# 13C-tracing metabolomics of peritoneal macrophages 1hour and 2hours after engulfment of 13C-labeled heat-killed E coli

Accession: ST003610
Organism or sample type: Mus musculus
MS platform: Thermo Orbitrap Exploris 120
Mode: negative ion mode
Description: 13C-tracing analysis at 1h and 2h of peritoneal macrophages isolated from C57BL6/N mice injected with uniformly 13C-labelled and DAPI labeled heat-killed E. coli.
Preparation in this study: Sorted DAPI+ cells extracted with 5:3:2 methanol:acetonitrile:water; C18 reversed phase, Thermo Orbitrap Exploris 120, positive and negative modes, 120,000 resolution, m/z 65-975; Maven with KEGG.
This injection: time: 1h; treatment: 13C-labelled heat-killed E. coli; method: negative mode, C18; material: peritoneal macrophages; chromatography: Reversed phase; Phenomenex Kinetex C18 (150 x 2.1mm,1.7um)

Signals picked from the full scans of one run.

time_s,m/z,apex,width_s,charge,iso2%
157,315.254,1.4e5,5,-,-
157,792.532,1.1e5,2,-,-
157,591.342,1.0e5,3,-,-
157,365.249,6.0e5,6,-,-
157,457.258,5.5e5,34,-,-
157,367.246,3.8e5,4,-,-
157,539.326,1.7e5,7,-,-
157,612.386,1.3e5,3,-,-
157,338.237,1.3e5,5,-,-
157,575.248,1.2e5,4,-,-
157,551.363,1.1e5,4,-,-
157,871.692,1.1e5,2,-,-
157,278.050,1.1e5,2,-,-
157,167.837,9.8e4,2,-,-
157,365.234,9.8e4,2,-,-
157,806.498,9.5e4,2,-,-
158,389.296,5.5e5,3,-,-
158,415.262,4.4e5,2,-,-
158,466.310,2.0e5,2,-,-
158,330.292,1.6e5,9,-,-
158,454.274,1.5e5,11,-,-
158,618.485,1.5e5,16,-,-
158,725.995,1.5e5,5,-,-
158,779.576,1.3e5,4,-,-
158,505.375,1.2e5,6,-,-
158,503.209,3.2e5,17,-,-
158,417.259,1.9e5,2,-,-
158,536.406,1.5e5,3,-,-
158,112.999,1.3e5,4,-,-
158,160.868,1.3e5,2,-,-
158,752.560,8.7e4,2,-,-
158,532.299,4.2e5,7,1,-
158,761.581,2.7e5,15,-,-
158,585.528,2.0e5,3,-,-
158,603.352,1.5e5,5,-,-
158,125.900,1.2e5,3,-,-
158,735.479,1.1e5,1,-,-
158,487.268,8.3e5,76,-,-
158,849.566,3.3e5,2,1,-
158,392.318,3.2e5,13,-,-
158,91.317,3.2e5,2,-,-
158,97.328,2.9e5,8,-,-
158,899.566,2.8e5,3,-,-
158,733.503,2.6e5,2,1,-
158,826.596,1.6e5,15,-,-
158,519.258,1.5e5,10,-,-
158,127.341,1.4e5,1,-,-
158,611.329,1.4e5,8,-,-
158,98.730,1.3e5,2,-,-
158,393.313,1.2e5,4,-,-
158,859.534,1.2e5,1,-,-
158,80.002,1.1e5,4,-,-
158,457.275,1.0e5,4,-,-
158,727.548,1.0e5,3,-,-
158,849.644,1.0e5,3,-,-
158,157.863,9.8e4,2,-,-
159,369.268,6.3e5,12,-,-
159,531.305,3.3e5,8,-,-
159,98.619,2.5e5,2,-,-
159,323.190,2.3e5,2,-,-
159,378.294,1.5e5,7,-,-
159,518.281,9.3e4,6,-,-
159,289.070,1.5e5,6,-,-
159,816.575,9.6e4,3,-,-
159,762.508,8.2e4,3,-,-
159,821.533,1.3e5,2,-,-
159,365.238,1.2e5,3,-,-
159,873.577,4.0e5,2,-,-
159,711.506,3.0e5,2,1,-
159,890.575,2.6e5,4,-,-
159,525.201,1.7e5,16,-,-
159,70.392,1.7e5,2,-,-
159,649.518,1.4e5,3,-,-
159,749.494,1.3e5,3,-,-
159,607.473,1.3e5,1,-,-
159,647.466,1.3e5,6,-,-
159,797.555,1.2e5,5,-,-
159,854.590,1.1e5,3,-,-
159,417.172,9.2e4,3,-,-
160,515.282,8.4e5,70,-,-
160,777.625,5.7e5,2,1,-
160,367.246,4.0e5,5,-,-
160,399.221,3.5e5,2,-,-
160,688.493,3.1e5,11,1,-
160,736.487,2.9e5,5,-,-
160,134.897,2.2e5,11,-,-
160,692.973,2.0e5,9,2,-
160,543.318,1.9e5,1,-,-
160,127.341,1.5e5,2,-,-
160,759.518,1.4e5,4,-,-
160,492.192,1.4e5,8,-,-
160,623.215,1.4e5,8,-,-
160,761.516,1.3e5,4,-,-
160,900.569,1.2e5,4,-,-
160,745.559,1.1e5,4,-,-
160,334.252,2.5e5,2,-,-
160,89.024,2.0e5,12,-,-
160,768.553,1.5e5,9,-,-
160,411.288,9.9e4,6,-,-
160,680.473,8.0e4,2,-,-
160,826.569,4.2e5,4,-,-
160,241.073,2.2e5,12,-,-
161,481.302,1.7e5,8,-,-
161,160.038,1.4e5,4,-,-
161,448.239,1.1e5,2,-,-
161,389.326,5.5e5,8,-,-
161,299.259,3.1e5,3,-,-
161,256.236,1.4e5,3,-,-
161,710.973,8.1e4,3,-,-
161,465.085,5.4e5,2,1,55
161,509.386,2.8e5,8,-,-
161,342.173,2.4e5,5,-,-
161,248.582,2.4e5,7,-,-
161,803.641,1.5e5,1,-,-
161,558.315,1.3e5,3,-,-
161,649.303,1.2e5,6,-,-
161,778.555,1.1e5,2,-,-
161,504.212,1.1e5,5,-,-
161,659.544,7.3e5,2,1,-
161,797.533,6.6e5,2,-,-
161,556.317,2.6e5,7,-,-
161,429.108,2.2e5,1,-,-
161,819.595,1.8e5,15,-,-
161,580.361,1.8e5,6,-,-
161,713.996,1.7e5,4,-,-
161,362.282,1.7e5,4,-,-
161,737.996,1.4e5,9,-,-
161,335.236,1.2e5,2,-,-
161,199.007,1.2e5,2,-,-
161,743.543,1.1e5,4,-,-
162,365.280,6.4e5,7,-,-
162,591.333,2.7e5,4,-,-
162,527.254,1.9e5,5,-,-
162,523.341,1.7e5,12,-,-
162,727.610,1.7e5,3,-,-
162,518.281,1.5e5,5,-,-
162,389.283,1.4e5,4,-,-
162,724.528,1.4e5,3,-,-
162,509.330,1.4e5,4,-,-
162,939.597,1.4e5,8,-,-
162,91.816,1.2e5,18,-,-
162,716.524,1.2e5,3,-,-
162,160.938,1.1e5,4,-,-
162,746.512,1.0e5,3,-,-
162,816.575,1.0e5,5,-,-
162,169.834,9.2e4,3,-,-
162,132.868,2.0e5,27,-,-
162,403.325,1.8e5,12,-,-
162,121.030,1.7e5,9,-,-
162,762.585,1.6e5,7,-,-
162,539.326,1.3e5,16,-,-
162,525.357,1.1e5,2,-,-
162,301.217,2.2e5,3,-,-
162,631.513,1.9e5,2,-,-
162,824.552,1.6e5,1,-,-
162,147.959,1.4e5,14,-,-
162,747.566,1.2e5,3,-,-
162,551.363,1.2e5,6,-,-
162,275.072,9.2e4,2,-,-
162,120.032,4.4e5,50,-,-
162,349.205,1.7e5,2,-,-
162,827.571,1.3e5,1,-,-
162,467.232,1.2e5,4,-,-
162,710.472,1.2e5,6,-,-
162,125.900,1.1e5,6,-,-
163,825.565,7.7e5,5,-,-
163,465.322,5.8e5,2,1,-
163,128.010,3.2e5,6,-,-
163,847.569,2.3e5,4,1,-
163,167.837,1.6e5,24,-,-
163,347.262,1.6e5,8,-,-
163,425.186,1.4e5,2,-,-
163,585.529,1.2e5,2,-,-
163,313.165,9.1e4,5,-,-
163,389.326,4.4e5,5,-,-
163,299.099,3.0e5,12,-,-
163,761.534,1.5e5,3,-,-
163,418.344,1.4e5,13,-,-
163,112.999,1.4e5,11,-,-
163,127.341,1.2e5,2,-,-
163,804.576,1.1e5,4,-,-
163,331.284,1.0e5,5,-,-
163,345.168,9.4e4,2,-,-
164,367.273,3.6e5,6,-,-
164,398.258,1.0e5,2,-,-
164,450.298,1.0e5,2,-,-
164,787.552,3.1e5,3,-,-
164,443.234,1.5e5,6,-,-
164,149.995,1.4e5,6,-,-
164,869.611,1.3e5,2,-,-
164,797.554,1.2e5,4,-,-
164,126.905,9.5e4,5,-,-
164,101.510,2.1e5,2,-,-
164,613.560,1.4e5,9,-,-
164,817.536,1.3e5,2,-,-
164,101.621,1.3e5,1,-,-
164,168.989,9.5e4,3,-,-
164,275.059,9.4e4,6,-,-
164,852.585,1.2e5,1,-,-
164,305.216,1.0e5,3,-,-
164,758.527,1.0e5,3,-,-
165,471.274,1.3e5,20,-,-
165,773.634,1.3e5,6,-,-
165,330.292,1.2e5,2,-,-
165,469.293,1.0e5,9,-,-
165,372.294,9.7e4,2,-,-
165,572.482,9.4e4,4,-,-
165,98.619,9.3e4,2,-,-
165,173.046,8.7e4,4,-,-
165,369.268,5.3e5,3,-,-
165,753.626,3.3e5,2,1,-
165,248.582,1.6e5,5,-,-
165,127.341,1.5e5,3,-,-
165,439.284,8.4e4,3,-,-
165,255.088,8.1e4,2,-,-
165,315.210,7.1e5,2,-,-
165,375.221,4.4e5,2,-,-
165,317.207,2.3e5,1,-,-
165,375.277,1.8e5,1,-,-
165,648.308,1.2e5,7,-,-
165,67.726,9.7e4,1,-,-
165,510.343,1.0e5,2,-,-
166,365.226,5.3e5,2,-,-
166,687.506,1.7e5,1,-,-
166,659.544,1.7e5,2,-,-
166,338.237,1.1e5,5,-,-
166,471.264,1.0e5,4,-,-
166,682.591,9.1e4,3,-,-
166,129.056,8.1e4,3,-,-
166,241.217,8.8e5,2,-,-
166,571.513,3.9e5,2,1,-
166,134.897,2.0e5,2,-,-
166,125.900,1.4e5,5,-,-
166,719.466,1.4e5,7,-,-
166,185.075,1.3e5,2,-,-
166,365.279,7.0e5,3,-,-
166,342.173,3.4e5,5,-,-
166,409.291,3.0e5,12,-,-
166,278.188,1.1e5,4,-,-
166,393.277,8.9e4,2,-,-
167,367.248,4.7e5,2,-,-
167,91.317,3.2e5,10,-,-
167,482.334,2.0e5,6,-,-
167,539.391,1.3e5,4,-,-
167,737.996,1.3e5,7,-,-
167,822.650,1.2e5,4,1,-
167,284.268,1.1e5,9,-,-
167,547.235,8.7e4,2,-,-
167,504.211,8.0e4,4,-,-
167,365.253,6.4e5,5,-,-
167,389.296,3.7e5,2,-,-
167,535.403,3.5e5,2,-,-
167,509.342,2.8e5,14,-,-
167,97.328,2.1e5,2,-,-
167,585.528,1.4e5,5,-,-
167,870.579,1.2e5,1,-,-
167,769.557,1.2e5,5,-,-
167,743.543,1.2e5,11,-,-
167,840.570,1.0e5,4,-,-
167,347.262,9.6e4,3,-,-
167,818.548,9.3e4,3,-,-
167,746.512,8.8e4,2,-,-
167,851.581,2.9e5,2,1,-
167,365.285,2.4e5,7,-,-
167,355.264,1.6e5,1,-,-
167,762.508,1.5e5,2,-,-
167,227.202,8.4e4,2,-,-
167,613.560,1.5e5,8,-,-
167,571.112,1.5e5,2,-,-
167,579.358,1.4e5,18,-,-
167,573.109,1.4e5,2,-,-
167,369.241,8.3e4,2,-,-
168,83.025,4.3e5,2,-,-
168,724.529,1.3e5,10,-,-
168,154.869,1.3e5,9,-,-
168,501.248,9.3e4,3,-,-
168,168.989,8.9e4,3,-,-
168,112.015,1.4e5,3,-,-
168,135.042,1.2e5,6,-,-
168,745.558,1.2e5,5,-,-
168,573.324,1.1e5,2,-,-
168,372.294,1.1e5,3,-,-
168,533.393,9.0e4,3,-,-
168,698.512,1.4e5,3,-,-
168,761.516,9.1e4,6,-,-
168,299.044,8.6e4,3,-,-
168,395.293,3.6e5,57,-,-
168,343.995,1.1e5,2,-,-
169,393.296,8.7e5,77,-,-
169,700.529,6.9e5,39,-,-
169,585.360,4.9e5,61,-,-
169,134.897,2.6e5,2,-,-
169,97.328,2.2e5,3,-,-
169,792.532,2.1e5,2,-,-
169,713.493,2.0e5,9,-,-
169,127.341,1.4e5,3,-,-
169,845.632,1.3e5,10,-,-
169,773.634,1.3e5,3,-,-
169,762.585,1.2e5,8,-,-
169,411.288,1.1e5,10,-,-
169,871.691,1.1e5,16,-,-
169,285.083,1.0e5,5,-,-
169,489.265,9.7e4,4,-,-
169,313.165,9.2e4,2,-,-
169,739.513,9.1e4,1,-,-
169,571.513,7.8e5,2,1,-
169,844.564,6.4e5,66,1,-
169,806.498,2.1e5,2,-,-
169,852.612,2.0e5,16,-,-
169,844.607,1.8e5,16,-,-
169,754.552,1.8e5,2,-,-
169,793.580,1.7e5,8,-,-
169,740.538,1.6e5,2,-,-
169,481.303,1.4e5,10,-,-
169,134.865,1.3e5,26,-,-
169,337.205,1.3e5,2,-,-
169,91.816,1.3e5,9,-,-
169,700.988,1.9e5,3,-,-
169,665.317,1.6e5,18,-,-
169,114.020,1.4e5,2,-,-
169,80.167,1.8e5,2,-,-
169,389.281,1.3e5,6,-,-
169,125.900,1.2e5,5,-,-
169,870.579,1.1e5,2,-,-
169,169.834,9.9e4,7,-,-
170,160.038,1.2e5,8,-,-
170,869.611,1.1e5,9,-,-
170,368.249,9.4e4,2,-,-
170,525.357,9.3e4,5,-,-
170,635.544,6.2e5,2,1,-
170,341.225,5.2e5,2,1,-
170,161.022,1.5e5,20,-,-
170,306.201,1.5e5,10,-,-
170,389.286,1.2e5,2,-,-
170,147.959,1.2e5,9,-,-
170,83.170,4.7e5,2,-,-
170,847.443,2.5e5,3,-,-
170,623.215,1.2e5,5,-,-
170,813.547,9.7e4,8,-,-
170,186.881,9.4e4,1,-,-
171,805.477,1.4e5,2,-,-
171,710.471,1.3e5,5,-,-
171,713.995,1.1e5,7,-,-
171,97.328,1.8e5,2,-,-
171,248.582,1.6e5,3,-,-
171,734.435,8.2e4,4,-,-
171,248.973,1.7e5,30,-,-
171,818.548,1.2e5,6,-,-
171,518.281,1.2e5,5,-,-
171,383.257,8.1e4,6,-,-
171,134.897,2.1e5,3,-,-
171,127.341,1.4e5,2,-,-
171,417.172,1.1e5,3,-,-
171,291.067,8.9e4,2,-,-
172,369.268,6.2e5,8,-,-
172,365.280,6.0e5,18,-,-
172,180.034,1.2e5,7,-,-
172,435.164,9.9e4,4,-,-
172,680.476,9.0e4,5,-,-
172,504.212,8.8e4,3,-,-
172,267.233,3.6e5,4,-,-
172,311.296,3.2e5,4,1,-
172,85.949,1.7e5,3,-,-
172,597.529,1.3e5,3,-,-
172,827.601,1.1e5,2,-,-
172,134.897,2.4e5,2,-,-
172,126.905,1.3e5,26,-,-
172,315.254,1.3e5,16,-,-
172,457.275,8.7e4,2,-,-
172,415.307,3.5e5,2,1,-
172,782.498,3.4e5,15,-,-
172,65.014,1.6e5,4,-,-
172,121.030,1.4e5,4,-,-
172,699.979,1.4e5,2,-,-
172,641.591,1.1e5,3,-,-
172,740.538,1.0e5,2,-,-
172,525.201,9.6e4,2,-,-
173,91.317,3.1e5,12,-,-
173,136.893,2.7e5,2,-,-
173,365.284,2.5e5,6,-,-
173,846.561,2.4e5,16,-,-
173,97.328,1.8e5,2,-,-
173,125.900,1.5e5,7,-,-
173,523.341,1.3e5,10,-,-
173,710.973,1.2e5,5,-,-
173,551.363,1.0e5,3,-,-
173,338.237,9.7e4,5,-,-
173,114.020,8.8e4,4,-,-
173,91.567,8.0e4,7,-,-
173,253.217,2.1e5,2,-,-
173,80.002,1.3e5,20,-,-
173,240.077,1.0e5,10,-,-
174,808.513,1.5e5,13,-,-
174,112.015,1.1e5,11,-,-
174,278.188,9.7e4,6,-,-
174,793.536,8.6e4,2,-,-
174,130.957,3.3e5,15,-,-
174,700.988,1.2e5,4,-,-
174,353.031,1.1e5,7,-,-
174,187.098,9.0e4,4,-,-
